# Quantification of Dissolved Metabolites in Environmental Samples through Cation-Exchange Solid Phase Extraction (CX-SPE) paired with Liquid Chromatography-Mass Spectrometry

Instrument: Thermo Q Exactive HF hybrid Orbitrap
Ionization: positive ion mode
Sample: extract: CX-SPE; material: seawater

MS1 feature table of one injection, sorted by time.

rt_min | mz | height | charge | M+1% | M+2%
2.26 | 267.171 | 8.2e4 | - | - | -
2.26 | 267.134 | 8.2e4 | - | - | -
2.26 | 190.108 | 8.0e4 | - | - | -
2.26 | 227.139 | 8.0e4 | - | - | -
2.26 | 232.155 | 8.0e4 | - | - | -
2.26 | 170.081 | 7.8e4 | - | - | -
2.26 | 254.139 | 7.5e4 | - | - | -
2.26 | 179.082 | 7.5e4 | - | - | -
2.26 | 209.129 | 7.5e4 | - | - | -
2.26 | 161.060 | 7.4e4 | - | - | -
2.26 | 238.144 | 7.3e4 | - | - | -
2.26 | 229.118 | 7.3e4 | - | - | -
2.26 | 211.108 | 7.0e4 | - | - | -
2.26 | 236.092 | 7.0e4 | - | - | -
2.26 | 189.066 | 6.9e4 | - | - | -
2.26 | 255.134 | 6.8e4 | - | - | -
2.26 | 292.155 | 6.7e4 | - | - | -
2.26 | 262.108 | 6.7e4 | - | - | -
2.26 | 228.160 | 6.7e4 | - | - | -
2.26 | 251.139 | 6.7e4 | - | - | -
2.26 | 286.176 | 6.6e4 | - | - | -
2.26 | 268.155 | 6.5e4 | - | - | -
2.26 | 155.082 | 6.3e4 | - | - | -
2.26 | 153.066 | 6.3e4 | - | - | -
2.26 | 209.092 | 6.2e4 | - | - | -
2.26 | 204.066 | 6.2e4 | - | - | -
2.26 | 192.066 | 6.1e4 | - | - | -
2.26 | 189.055 | 6.1e4 | - | - | -
2.26 | 276.123 | 5.9e4 | - | - | -
2.26 | 202.108 | 5.7e4 | - | - | -
2.26 | 294.134 | 5.7e4 | - | - | -
2.26 | 248.092 | 5.7e4 | - | - | -
2.26 | 128.071 | 5.6e4 | - | - | -
2.26 | 167.118 | 5.6e4 | - | - | -
2.26 | 191.082 | 5.6e4 | - | - | -
2.26 | 221.129 | 5.6e4 | - | - | -
2.26 | 263.139 | 5.6e4 | - | - | -
2.26 | 86.097 | 5.5e4 | - | - | -
2.26 | 161.071 | 5.5e4 | - | - | -
2.26 | 105.070 | 5.4e4 | - | - | -
